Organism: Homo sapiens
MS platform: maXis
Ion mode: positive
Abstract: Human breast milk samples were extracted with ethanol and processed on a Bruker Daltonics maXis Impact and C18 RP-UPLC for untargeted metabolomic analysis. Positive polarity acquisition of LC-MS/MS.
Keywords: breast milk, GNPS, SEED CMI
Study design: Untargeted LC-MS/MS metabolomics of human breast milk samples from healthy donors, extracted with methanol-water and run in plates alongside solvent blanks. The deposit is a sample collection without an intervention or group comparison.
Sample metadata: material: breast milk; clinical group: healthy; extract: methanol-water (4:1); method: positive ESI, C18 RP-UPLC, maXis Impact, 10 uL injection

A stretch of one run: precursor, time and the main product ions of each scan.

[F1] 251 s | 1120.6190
862.4817  999
784.9443  997
199.1811  964
598.3171  782
711.3976  749
426.2350  716
1120.6198  636
298.1756  627
896.4940  581
243.1092  577
485.2396  571
1109.1023  556
785.4459  549
572.3284  538
666.3580  507
448.2311  507
729.4080  480
824.4954  456
415.2543  442
227.1779  437
863.4788  430
895.9882  417

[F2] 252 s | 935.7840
354.1766  999
226.1174  475
414.2346  472
323.1711  393
905.4855  345
890.0188  342
889.5193  293
218.1092  271
890.5172  258
415.2374  255
197.1275  239
169.1357  207
744.7546  200
425.2503  195
233.1297  190
453.2380  183
355.1771  165
200.1013  162
226.1605  160
243.1414  148
201.0863  147
728.4152  142

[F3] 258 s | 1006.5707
244.1290  999
504.2444  376
505.2488  197
147.0744  121
354.1749  107
453.2450  95
245.1297  85
366.1377  69
204.0891  62
407.1938  62
905.4940  60
226.1185  57
233.1296  57
890.0094  56
169.1368  52
129.1054  50
890.5067  50
186.0761  49
323.1721  47
262.1264  46
982.1176  45
507.2873  45

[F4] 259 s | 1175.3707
204.0869  999
366.1384  872
168.0658  721
138.0548  716
186.0763  255
367.1431  227
126.0569  184
292.1040  166
274.0934  143
325.1926  110
569.2277  102
169.1329  100
396.2287  99
144.0650  82
512.1931  78
139.0576  76
862.4832  76
197.1317  72
424.2589  71
623.4086  62
425.2581  59
197.0482  58

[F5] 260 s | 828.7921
573.3206  999
203.1207  580
197.1290  528
217.1327  512
507.2236  476
129.1017  381
226.1539  373
574.3270  369
245.1258  358
709.3735  328
456.2626  323
310.2144  301
155.1196  296
226.1202  290
440.2843  279
235.0903  245
710.3821  239
169.1320  237
438.3042  223
231.1165  214
242.1865  207
709.8640  206

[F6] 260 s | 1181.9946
204.0878  999
185.1277  752
298.2088  711
366.1405  496
186.0773  442
168.0654  421
1143.6493  348
862.4722  339
411.2942  298
415.2568  272
1144.6405  268
274.0913  267
1181.9971  249
299.2147  231
448.2364  202
525.3315  198
989.0460  197
784.9439  172
197.1268  170
138.0551  165
144.0709  163
1155.6171  163

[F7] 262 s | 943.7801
228.1346  999
299.1716  912
412.2538  553
205.1177  489
862.4781  444
280.1671  430
211.1441  412
169.1338  394
525.3389  386
572.3316  358
448.2314  331
197.1282  328
729.4055  327
230.1140  325
282.1829  299
365.2036  277
298.1756  270
183.1492  266
638.4258  250
211.1093  248
300.1751  242
252.1066  240

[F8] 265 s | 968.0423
197.1283  999
169.1329  882
280.1645  793
522.7939  724
763.4107  709
325.1879  665
448.2306  653
721.4627  635
729.4045  608
603.3454  551
608.3730  539
495.2936  522
282.1810  513
426.2356  510
211.1441  508
252.1089  477
230.1137  474
226.1194  470
298.1747  463
834.4408  433
509.3086  423
396.2238  414

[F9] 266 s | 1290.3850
1290.3893  999
197.1286  340
608.3742  247
396.2272  245
509.3087  245
495.2914  242
204.0859  215
1162.6095  173
424.2601  148
622.3875  148
325.1846  147
763.4036  147
169.1302  146
567.2833  146
721.4598  141
252.1109  140
296.1940  129
722.4586  114
1045.5787  105
623.4003  101
366.1371  99
186.0772  92

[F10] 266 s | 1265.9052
366.1397  999
168.0640  469
204.0876  440
274.0915  335
138.0556  271
367.1361  186
186.0762  179
197.0426  159
126.0572  138
292.0995  116
509.3021  109
325.1863  95
167.0316  88
197.1252  85
623.3894  80
407.1648  74
139.0581  67
566.3189  62
866.9565  62
205.0944  61
326.1884  61
143.1232  57

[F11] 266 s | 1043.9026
226.1171  999
341.1838  904
204.0845  505
905.4939  351
168.0631  333
825.4216  326
887.4807  279
342.1915  256
198.1235  243
227.1093  230
138.0547  197
440.2522  185
325.1891  176
323.1730  172
186.0757  169
826.4308  155
309.1664  153
888.4594  147
327.1686  139
366.1357  139
511.2829  133
808.4044  131

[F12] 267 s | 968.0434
169.1358  999
280.1641  882
197.1289  824
522.7936  757
325.1865  727
763.4100  710
226.1182  695
230.1131  594
509.3083  594
136.0744  584
396.2242  554
110.0732  542
608.3792  520
729.4008  519
298.1800  509
252.1097  483
282.1762  450
603.3504  430
603.8436  422
448.2343  399
740.3693  399
183.1492  390

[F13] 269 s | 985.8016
325.1873  999
280.1674  883
509.3061  827
169.1328  800
183.1502  759
622.3928  636
729.4050  630
211.1442  616
522.7952  613
763.3994  613
523.2971  581
197.1264  572
365.2091  511
396.2214  449
834.4478  437
252.1097  422
136.0763  362
939.5381  361
282.1832  359
426.2355  351
268.1662  348
764.4057  346

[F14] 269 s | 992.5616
280.1654  999
197.1283  926
572.3278  874
862.4755  809
169.1333  803
426.2354  761
729.4003  589
230.1143  567
325.1861  560
205.1175  551
448.2312  520
298.1762  509
396.2238  502
721.4606  481
572.8306  480
183.1485  462
603.3452  458
509.3072  453
608.3752  444
365.2058  426
211.1444  424
136.0756  420

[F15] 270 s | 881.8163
226.1191  999
341.1808  533
198.1253  308
624.3718  264
183.1484  239
110.0701  222
138.0569  222
453.2427  212
436.2540  202
168.0646  195
366.1437  178
217.1319  175
169.1301  175
115.0835  165
422.2490  160
473.2386  155
282.1779  152
227.1245  147
251.1531  142
596.3747  132
204.0903  131
879.5010  131

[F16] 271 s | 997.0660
197.1292  999
280.1670  959
325.1897  919
169.1334  808
183.1492  785
608.3752  744
230.1147  645
495.2922  637
211.1447  619
448.2300  615
729.3998  579
426.2358  561
862.4783  532
721.4595  523
396.2239  470
136.0749  439
572.8379  436
205.1171  427
282.1812  423
740.3688  412
226.1202  409
110.0721  408

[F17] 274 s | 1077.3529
426.2334  999
169.1338  807
280.1652  769
862.4745  743
438.2474  688
197.1286  683
205.1193  675
211.1437  592
298.1787  580
729.4057  566
572.3268  557
226.1187  521
230.1141  519
282.1819  516
183.1490  490
572.8286  473
417.2349  466
448.2280  408
136.0754  400
863.4844  373
933.5165  366
784.9417  360

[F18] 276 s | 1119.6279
341.1824  999
226.1184  769
887.4775  176
342.1848  175
1051.5953  168
905.4908  162
624.3712  149
1052.6028  142
327.1669  134
511.2865  130
227.1213  124
323.1721  116
436.2546  111
533.3036  100
952.5237  95
183.1485  93
198.1222  90
211.1422  85
324.1550  84
696.4113  79
1059.6246  79
309.1552  75

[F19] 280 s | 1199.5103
1143.6470  999
226.1187  982
323.1703  832
1144.6509  606
354.1759  578
282.1809  515
453.2448  494
784.9449  480
280.1666  467
205.1175  467
426.2322  463
572.3274  428
862.4731  426
889.5084  378
183.1494  342
198.1254  332
448.2332  315
572.8284  310
226.1550  305
890.0158  305
784.4491  301
905.4860  300

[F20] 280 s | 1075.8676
215.1396  999
226.1190  788
183.1484  535
211.1424  530
453.2423  350
298.1730  260
136.0742  259
436.2581  250
354.1774  238
169.1356  236
378.1978  233
473.2368  227
233.1298  227
216.1407  210
261.1228  209
423.2930  208
414.2323  196
552.3173  196
204.0892  191
205.1180  186
367.2308  184
410.2401  184

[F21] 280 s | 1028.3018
226.1191  999
354.1765  823
729.4040  365
183.1482  354
890.0134  347
169.1337  307
572.3269  292
889.5148  291
873.5527  270
890.5176  264
233.1298  263
211.1417  259
453.2484  247
436.2531  244
136.0776  243
197.1293  242
325.1855  241
323.1700  239
282.1809  222
261.1234  220
365.2057  206
444.2454  204

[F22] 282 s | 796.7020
226.1185  999
217.1353  925
110.0712  810
211.1430  755
129.1037  722
245.1297  639
739.4664  621
183.1484  605
120.0799  571
116.0695  528
507.2245  508
428.2882  436
226.1533  433
185.1686  380
626.3897  352
740.4810  342
227.1037  336
527.3186  335
339.2064  304
608.3625  301
198.1240  289
668.3954  288

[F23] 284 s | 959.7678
203.1210  999
226.1206  711
211.1434  620
155.1175  545
245.1270  409
231.1181  388
507.2220  381
183.1514  347
326.2073  334
169.1331  289
323.1703  267
217.1338  226
354.1742  225
198.1216  210
197.1304  208
816.1114  204
120.0809  204
310.2158  189
815.7758  184
339.1984  179
815.4487  176
436.2554  168

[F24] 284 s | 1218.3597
1143.6499  999
1144.6586  734
226.1192  674
197.1305  543
354.1759  538
426.2358  535
323.1729  508
183.1489  499
784.9421  493
572.3256  475
211.1453  463
408.2252  425
785.4393  420
298.2125  370
298.1734  356
185.1265  348
572.8317  335
280.1659  330
282.1810  324
862.4731  311
453.2460  283
325.1861  280

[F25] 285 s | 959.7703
226.1183  999
211.1456  839
183.1486  579
507.2289  559
203.1205  553
245.1297  507
169.1326  438
217.1343  428
197.1282  408
155.1192  354
231.1161  329
436.2515  280
226.1547  233
354.1758  218
836.5306  217
326.2030  215
116.0712  205
310.2119  203
815.4404  201
261.1222  191
825.4426  189
601.3071  188

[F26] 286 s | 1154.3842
410.2401  999
211.1436  763
226.1184  717
480.3137  622
367.2334  560
183.1512  559
1071.5629  532
268.1653  483
326.1705  408
204.0883  397
169.0985  392
340.1632  339
453.2476  336
169.1335  324
282.1819  303
438.2358  298
261.1246  293
411.2477  293
439.2573  287
566.3331  283
323.1719  275
1072.5651  270

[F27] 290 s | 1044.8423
226.1175  999
211.1437  607
183.1482  321
204.0889  310
640.3840  301
227.1011  296
116.0692  245
282.1807  208
453.2445  197
339.1984  193
245.1255  188
115.0855  184
197.1281  184
324.1754  181
677.3929  181
242.1623  179
366.1362  177
215.1357  173
323.1855  172
120.0809  169
473.2382  168
438.2282  162

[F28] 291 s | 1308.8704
226.1183  999
323.1723  473
624.3715  450
211.1445  420
183.1490  400
511.2878  380
1051.5947  367
355.2354  336
1143.6492  322
436.2530  264
1052.6022  241
862.4778  240
327.1676  222
1144.6505  209
696.4061  201
205.1179  184
453.2505  181
354.1718  160
863.4794  160
226.1541  157
598.3036  152
298.1761  151

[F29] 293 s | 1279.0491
410.2409  999
268.1673  924
480.3178  830
367.2336  829
226.1181  795
211.1446  722
183.1487  715
138.0573  648
1016.5444  572
204.0872  499
282.1835  466
1017.5524  440
168.0631  426
439.2568  416
1167.6068  412
440.2571  405
326.1749  404
738.9069  404
566.3303  388
922.0142  380
889.5444  376
411.2496  371

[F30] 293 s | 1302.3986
226.1171  999
438.2350  636
323.1706  575
511.2863  416
327.1661  409
1051.5957  408
183.1481  387
211.1442  366
436.2545  330
1143.6417  315
624.3681  291
204.0878  278
946.5255  273
583.3102  245
1052.5975  243
697.3707  226
439.2458  226
227.1231  217
215.1367  210
408.2612  203
268.1677  201
1053.6108  199

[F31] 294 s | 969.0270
226.1196  999
183.1476  759
211.1446  674
204.0879  395
198.1254  322
326.1739  312
215.1402  308
217.1354  285
410.2400  274
453.2541  258
227.1055  245
323.1675  245
201.1253  237
244.1651  234
507.2217  234
436.2514  234
229.1165  233
197.1296  230
584.8127  225
186.0772  204
340.1643  190
138.0576  189

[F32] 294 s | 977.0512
226.1183  999
211.1444  513
183.1494  377
438.2395  282
198.1235  210
453.2432  209
410.2405  180
323.1723  172
366.1366  169
340.1861  165
340.1654  155
169.1350  134
566.3272  130
217.1373  127
578.2955  125
227.1241  120
473.2454  118
507.2192  117
511.2837  116
354.1718  115
310.2100  112
309.1541  111

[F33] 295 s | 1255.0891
226.1201  999
911.4971  771
410.2404  720
1243.1685  594
268.1672  542
340.1623  531
566.3297  524
453.2475  464
211.1445  461
1242.6718  437
367.2343  391
363.1653  372
480.3178  362
1074.5619  360
912.5008  337
473.2422  317
318.1450  301
1242.1650  295
183.1480  280
588.2795  271
465.2147  267
578.2981  265

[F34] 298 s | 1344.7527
226.1197  999
183.1477  584
410.2377  580
211.1451  545
436.2570  461
453.2448  424
566.3245  388
268.1673  369
340.1613  360
473.2391  340
367.2340  335
282.1816  248
138.0545  234
169.0974  217
480.3162  213
683.3698  204
578.3239  204
465.2093  204
1136.1031  200
598.3031  197
217.1337  192
227.1176  191

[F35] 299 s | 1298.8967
226.1202  999
436.2574  407
183.1493  401
211.1445  356
323.1708  300
410.2409  266
268.1685  181
566.3233  167
624.3659  161
169.0954  160
453.2426  151
367.2343  139
1059.6147  136
599.3057  135
480.3194  135
198.1272  135
327.1672  134
1143.6399  133
438.2308  132
625.3710  131
470.2392  127
204.0882  125

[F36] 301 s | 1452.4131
436.2539  999
226.1191  934
183.1485  511
211.1459  468
624.3774  418
453.2473  295
129.1011  294
268.1660  278
339.2355  268
1059.6345  258
1407.6918  251
511.2910  238
410.2374  222
408.2657  208
1143.6613  207
480.3109  204
437.2241  196
282.1820  195
862.4669  188
367.2339  186
1408.2869  186
325.1833  185

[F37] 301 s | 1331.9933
345.1766  999
226.1183  490
436.2548  293
780.4236  292
555.3149  181
346.1802  152
781.4288  137
183.1498  104
327.1685  85
437.2607  80
438.3101  69
211.1461  65
197.1273  62
328.1550  61
755.4510  61
310.2126  59
198.1261  57
323.1725  55
408.2596  54
231.1153  53
470.2433  49
540.3245  49

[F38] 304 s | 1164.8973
226.1190  999
345.1765  406
436.2566  357
211.1439  329
183.1491  305
323.1723  185
511.2866  165
327.1670  147
598.3032  143
203.1209  131
198.1259  126
470.2430  125
624.3735  124
339.2014  122
687.3811  122
453.2436  118
507.2237  117
309.1566  106
257.1258  106
227.1221  106
268.1310  105
310.2143  104

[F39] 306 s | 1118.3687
226.1185  999
183.1484  672
211.1446  570
436.2556  420
345.1784  316
212.1489  313
198.1254  308
453.2476  264
197.1275  259
511.2892  220
226.1537  219
204.0850  211
323.1711  210
624.3775  202
410.2334  196
354.1761  188
243.1410  180
120.0822  179
466.2404  178
155.1181  177
507.2312  175
261.1212  167

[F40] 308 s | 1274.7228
226.1179  999
436.2569  443
183.1489  419
323.1696  391
211.1427  299
197.1258  251
624.3716  250
598.3085  218
203.1200  202
198.1254  198
511.2868  177
452.2913  167
326.2048  165
470.2404  155
227.1184  154
1059.6289  148
697.3737  148
327.1653  146
453.2415  140
551.3201  135
242.1487  134
341.1840  132

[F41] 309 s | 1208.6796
438.2354  999
226.1187  939
211.1451  513
436.2536  464
183.1500  390
323.1694  310
439.2336  265
1059.6165  225
511.2910  222
624.3729  213
327.1645  212
197.1294  207
480.3219  204
453.2509  197
339.2024  174
598.3004  164
834.5063  162
268.1699  161
668.3919  149
115.0877  148
310.2134  147
625.3719  146

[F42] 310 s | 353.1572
353.1581  999
150.9904  56
266.9498  50
237.0102  42
217.0479  37
237.1053  35
318.9448  34
346.1796  33
196.9971  32

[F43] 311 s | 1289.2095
226.1193  999
367.2365  416
911.4945  415
410.2455  412
912.4970  383
183.1504  374
268.1638  360
453.2450  357
566.3352  338
1074.5608  325
323.1713  278
578.3074  267
584.3092  262
624.3729  260
776.4637  256
340.1622  240
318.1429  235
1167.6041  232
437.2556  230
436.2579  220
198.1240  219
339.2345  210

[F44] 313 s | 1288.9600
226.1201  999
211.1435  529
183.1506  514
410.2397  496
911.4937  384
367.2336  382
268.1690  332
566.3264  330
436.2556  311
578.2985  291
453.2442  288
1074.5575  288
912.4933  270
198.1260  261
975.5562  240
776.4548  235
1143.6312  225
339.2011  211
682.3650  210
323.1688  202
1144.6548  192
511.2878  190

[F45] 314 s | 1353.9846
226.1182  999
211.1434  381
169.0975  377
183.1492  376
566.3306  322
436.2551  322
197.1296  311
410.2397  305
268.1640  296
624.3735  292
578.2949  288
480.3209  286
473.2415  273
453.2525  256
367.2367  255
636.3019  219
889.5500  210
437.2234  204
323.1724  198
227.1197  192
1171.6062  190
327.1751  174

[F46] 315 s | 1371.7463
226.1204  999
341.1820  495
436.2552  301
323.1710  265
624.3694  228
1245.6519  219
480.3205  206
211.1437  202
198.1222  192
367.2339  172
183.1484  164
887.4764  160
1059.6302  147
1246.6553  147
453.2405  144
342.1838  143
511.2849  143
566.3167  140
282.1861  137
227.1187  130
697.3701  127
310.2069  124

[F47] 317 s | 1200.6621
226.1188  999
211.1420  408
436.2520  359
198.1203  307
624.3734  290
282.1796  268
227.1216  265
183.1477  242
169.0967  238
453.2452  214
1143.6254  210
367.2332  193
323.1692  192
511.2829  191
309.1521  177
341.1754  172
260.1035  168
410.2588  161
268.1674  159
598.3121  159
410.2400  159
946.5422  158

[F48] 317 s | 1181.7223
226.1181  999
211.1443  506
436.2538  328
183.1491  305
410.2410  231
911.5005  216
566.3258  211
323.1705  198
624.3718  197
198.1252  195
354.1775  191
1143.6415  184
480.3206  177
367.2350  174
453.2457  160
268.1634  154
169.0956  153
511.2844  150
327.1662  149
340.1599  149
598.2996  147
309.1531  145

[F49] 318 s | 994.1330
226.1186  999
211.1447  356
183.1487  315
354.1758  283
436.2560  239
624.3704  220
323.1719  178
410.2438  161
169.1332  157
197.1314  149
233.1286  147
598.2964  145
226.1550  133
367.2357  132
198.1249  131
578.3049  124
207.1119  120
115.0863  118
363.1678  118
625.3764  118
511.2940  117
282.1775  115

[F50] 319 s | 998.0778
226.1176  999
183.1488  416
211.1445  340
354.1780  266
624.3661  237
323.1695  237
453.2433  217
268.1653  211
436.2572  181
245.1275  170
169.1324  166
197.1291  150
410.2385  145
511.2845  128
625.3680  128
110.0714  127
212.1454  126
340.1663  123
226.1544  119
566.3325  116
309.1544  109
480.3179  105

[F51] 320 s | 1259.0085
226.1186  999
211.1451  430
183.1484  420
436.2547  362
453.2453  312
323.1726  286
410.2365  255
169.1365  220
1143.6313  218
624.3737  212
268.1664  199
367.2350  198
169.0955  197
911.4891  197
226.1568  195
437.2593  184
318.1409  182
511.2885  161
578.2995  158
363.1638  145
1059.6157  144
912.5001  139

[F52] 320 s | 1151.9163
226.1181  999
211.1442  540
183.1479  313
1059.6190  264
436.2556  262
323.1707  247
511.2903  229
598.2997  226
198.1270  205
697.3707  193
229.1371  189
507.2248  181
110.0720  178
227.1165  170
115.0876  169
309.1566  163
624.3738  163
155.1166  157
282.1801  156
327.1640  155
1143.6429  145
388.1617  142

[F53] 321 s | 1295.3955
226.1189  999
583.3090  817
358.1992  654
410.2343  435
245.1278  411
211.1456  383
183.1488  350
198.1232  342
436.2606  311
511.2933  270
268.1647  259
323.1683  254
366.1400  233
422.2414  224
584.3127  221
683.3742  213
282.1787  211
227.1053  200
310.2135  200
359.1995  198
862.4777  198
776.4634  194

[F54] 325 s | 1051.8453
226.1191  999
211.1442  599
183.1485  471
436.2550  380
198.1259  360
354.1769  292
197.1289  241
511.2838  237
624.3694  234
323.1728  230
453.2487  225
598.3076  198
136.0768  180
566.3318  175
862.4764  174
203.1230  170
257.1246  160
245.1272  154
889.5222  154
698.3746  148
327.1665  143
873.5670  141

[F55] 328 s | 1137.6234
226.1180  999
211.1428  446
436.2518  380
183.1475  370
323.1759  324
354.1746  318
198.1264  301
410.2345  280
367.2308  256
136.0758  252
437.2152  243
280.1624  241
453.2466  241
197.1285  235
511.2797  235
340.1550  215
776.4597  212
157.0616  210
227.1141  193
470.2396  193
138.0544  193
566.3327  191

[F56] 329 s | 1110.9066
226.1195  999
183.1494  423
211.1448  306
115.0853  213
598.3051  207
282.1811  188
169.1336  177
136.0757  175
198.1280  154
340.1596  151
323.1685  146
410.2376  137
327.1678  135
229.1222  125
697.3644  125
511.2788  121
367.2274  119
110.0717  114
636.2897  112
624.3756  105
257.1268  103
169.1000  102

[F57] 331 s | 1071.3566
226.1202  999
211.1447  539
183.1513  463
323.1712  292
624.3648  262
226.1553  257
198.1237  229
453.2498  210
227.1012  184
354.1807  183
436.2473  183
169.1324  178
598.3097  172
507.2199  170
625.3830  168
327.1673  156
408.2589  153
862.4829  144
697.3731  136
511.2840  136
280.1659  135
572.3387  133

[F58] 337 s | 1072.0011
226.1184  999
183.1489  642
323.1748  531
624.3740  304
436.2525  259
159.0901  258
511.2789  218
198.1238  216
169.1315  208
227.1191  200
226.1526  200
448.2313  198
245.1289  190
268.1645  168
487.2725  167
280.1649  166
257.1273  159
318.1458  156
583.3377  154
282.1819  152
325.2219  152
598.3040  149

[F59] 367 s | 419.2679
265.1317  999
247.1221  563
229.1090  174
266.1349  137
283.1445  125
211.1028  79
248.1233  59
419.2690  31
383.2419  26
230.1135  22
288.1497  21
401.2621  18
215.0260  16
249.0417  16
284.1545  15
105.0351  14
243.9206  14
178.9775  13
247.0397  13
417.2614  13
207.0458  12
224.9582  12

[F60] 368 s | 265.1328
265.1318  999
247.1213  783
229.1104  243
211.1040  129
248.1268  61
97.0312  45
198.0639  43
212.1022  39
165.0129  37
149.1364  37
192.0552  33
230.1153  31
247.2106  31
71.9499  30
213.1105  29
215.1093  26

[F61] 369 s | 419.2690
265.1323  999
247.1231  808
211.1005  265
229.1089  225
266.1419  134
283.1406  118
248.1241  117
267.1376  73
245.0769  70
230.1133  57
323.8333  57
269.1264  47
135.0120  46
337.1306  46
116.9907  45
326.9087  45
156.0458  43
174.0021  43
311.1428  43
197.0555  42
268.9151  42
326.9782  42

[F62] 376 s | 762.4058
516.3082  999
517.3138  277
184.0750  253
152.0715  234
276.0656  194
220.0388  192
122.0588  164
546.3182  147
438.2978  139
564.3321  116
498.2914  89
170.0791  83
188.0906  76
134.0605  71
140.0693  60
153.0770  54
565.3353  53
392.3145  50
306.0745  49
529.3110  42
250.0457  38
266.2842  36

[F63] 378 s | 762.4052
516.3100  999
184.0726  381
517.3135  291
276.0613  174
220.0374  171
546.3192  160
122.0593  154
438.2927  137
547.3192  116
188.0925  114
152.0706  90
140.0720  68
124.0718  54
350.1413  49
518.3080  48
324.0852  47
266.2832  43
106.0638  41
564.3354  41
392.3087  40
557.7573  35
504.3126  35
